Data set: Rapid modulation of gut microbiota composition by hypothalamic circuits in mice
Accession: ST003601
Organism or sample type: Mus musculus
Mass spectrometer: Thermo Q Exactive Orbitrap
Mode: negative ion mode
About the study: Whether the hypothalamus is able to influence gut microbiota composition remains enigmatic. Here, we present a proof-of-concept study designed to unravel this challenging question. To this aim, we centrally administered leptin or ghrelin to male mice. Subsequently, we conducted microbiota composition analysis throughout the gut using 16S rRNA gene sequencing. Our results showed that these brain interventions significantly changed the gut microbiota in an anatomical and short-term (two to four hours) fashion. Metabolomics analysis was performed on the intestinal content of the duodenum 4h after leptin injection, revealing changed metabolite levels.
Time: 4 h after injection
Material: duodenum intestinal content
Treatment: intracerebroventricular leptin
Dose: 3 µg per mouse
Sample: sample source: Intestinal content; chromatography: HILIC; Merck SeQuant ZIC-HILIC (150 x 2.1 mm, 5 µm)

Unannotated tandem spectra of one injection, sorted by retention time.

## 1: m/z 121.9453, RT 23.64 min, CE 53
61.9884 [100] / 91.9905 [15] / 93.9544 [15] / 94.0311 [29] / 105.1251 [15]

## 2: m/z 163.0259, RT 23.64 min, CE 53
61.9883 [100] / 62.9442 [18] / 66.0542 [23] / 85.8896 [20] / 91.9921 [32] / 104.1073 [22] / 125.0119 [28] / 153.0832 [20]

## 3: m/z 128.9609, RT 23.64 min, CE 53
51.1827 [17] / 51.5891 [17] / 56.2642 [19] / 60.0016 [20] / 72.5073 [21] / 79.4670 [20] / 84.9437 [100]

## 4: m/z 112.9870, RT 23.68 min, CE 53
68.9958 [100] / 112.9874 [3]

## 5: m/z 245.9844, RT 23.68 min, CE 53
61.9883 [100]

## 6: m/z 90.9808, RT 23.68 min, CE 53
51.6295 [78] / 55.8864 [77] / 70.5818 [92] / 72.2825 [100] / 72.4881 [96] / 73.2169 [87] / 74.0090 [92]

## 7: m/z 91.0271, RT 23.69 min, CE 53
52.3676 [59] / 53.5751 [57] / 86.7093 [100]

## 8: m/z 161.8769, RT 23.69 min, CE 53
71.0999 [25] / 91.9903 [39] / 143.8665 [100] / 152.0767 [28] / 161.8770 [81]

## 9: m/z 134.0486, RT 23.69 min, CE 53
68.4224 [16] / 107.0378 [28] / 134.0486 [100]

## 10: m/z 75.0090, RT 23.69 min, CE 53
55.6718 [10] / 56.7980 [11] / 59.4565 [10] / 64.7699 [12] / 66.3547 [12] / 75.0091 [100]

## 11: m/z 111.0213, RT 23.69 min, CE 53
53.5442 [41] / 60.5021 [50] / 69.3192 [43] / 70.8166 [49] / 91.9901 [76] / 100.6048 [45] / 105.9441 [47] / 111.0215 [100]

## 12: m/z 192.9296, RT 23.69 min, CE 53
69.0721 [55] / 87.5575 [57] / 90.9343 [100] / 91.9898 [74] / 143.3400 [56]

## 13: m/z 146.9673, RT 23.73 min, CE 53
61.9884 [100]

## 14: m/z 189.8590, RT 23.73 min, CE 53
61.9884 [100] / 143.8665 [65] / 161.8771 [49] / 189.8591 [7]

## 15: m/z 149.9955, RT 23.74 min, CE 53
62.3180 [50] / 63.0415 [51] / 91.9933 [76] / 127.2636 [63] / 130.2482 [67] / 149.9961 [100]

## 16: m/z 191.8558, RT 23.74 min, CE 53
61.9884 [100] / 132.1259 [7] / 144.0393 [6] / 145.8638 [45] / 163.8739 [23] / 169.0609 [7] / 191.8557 [8]

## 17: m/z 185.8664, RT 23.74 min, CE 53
53.0405 [9] / 57.9755 [20] / 61.9883 [100] / 121.1014 [11] / 139.8741 [58] / 157.8845 [32] / 180.0816 [13]

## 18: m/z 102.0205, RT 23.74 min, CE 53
60.0393 [81] / 61.9884 [100] / 73.9776 [77] / 96.0555 [78]

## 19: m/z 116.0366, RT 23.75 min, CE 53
50.3751 [73] / 52.3269 [79] / 53.8188 [72] / 65.4332 [77] / 79.0819 [100]

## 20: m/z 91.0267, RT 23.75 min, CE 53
51.0974 [69] / 52.1090 [75] / 53.1136 [69] / 59.7217 [65] / 66.2454 [70] / 72.3020 [71] / 73.2782 [74] / 83.4317 [100] / 87.7273 [85]

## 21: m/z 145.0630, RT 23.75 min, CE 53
51.2725 [48] / 65.6966 [53] / 70.6229 [51] / 71.9446 [64] / 91.9915 [100] / 100.4262 [60] / 106.4932 [74] / 110.6376 [62] / 119.6633 [59] / 137.0281 [62]

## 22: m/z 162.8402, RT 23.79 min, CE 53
50.0115 [4] / 54.0443 [4] / 61.9884 [15] / 80.1117 [5] / 82.9729 [4] / 152.9735 [4] / 162.8407 [100]

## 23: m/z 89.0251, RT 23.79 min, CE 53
63.9124 [2] / 71.0145 [3] / 74.0169 [2] / 87.0094 [4] / 89.0251 [100]

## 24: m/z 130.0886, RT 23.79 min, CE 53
61.9883 [100] / 88.0409 [6] / 119.0761 [3] / 130.0887 [7]

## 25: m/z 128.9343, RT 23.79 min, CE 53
50.9379 [15] / 63.0748 [21] / 76.0966 [19] / 83.0352 [18] / 84.9438 [100] / 85.8649 [18] / 105.1220 [23]

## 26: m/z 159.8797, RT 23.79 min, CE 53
61.9883 [91] / 91.9885 [19] / 91.9938 [28] / 114.0336 [16] / 141.8697 [100] / 159.8799 [62]

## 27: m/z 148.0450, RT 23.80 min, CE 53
52.2753 [37] / 52.7573 [37] / 52.9933 [36] / 55.8082 [41] / 57.7077 [36] / 59.3412 [43] / 61.9882 [100] / 86.7455 [41] / 90.2986 [40] / 91.9923 [63]

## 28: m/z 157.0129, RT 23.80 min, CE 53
50.0012 [33] / 53.9175 [24] / 63.9248 [27] / 89.0252 [100]

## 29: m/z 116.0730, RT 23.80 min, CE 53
54.2556 [88] / 57.3032 [97] / 92.7155 [100]

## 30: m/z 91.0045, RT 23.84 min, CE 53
61.7719 [100]
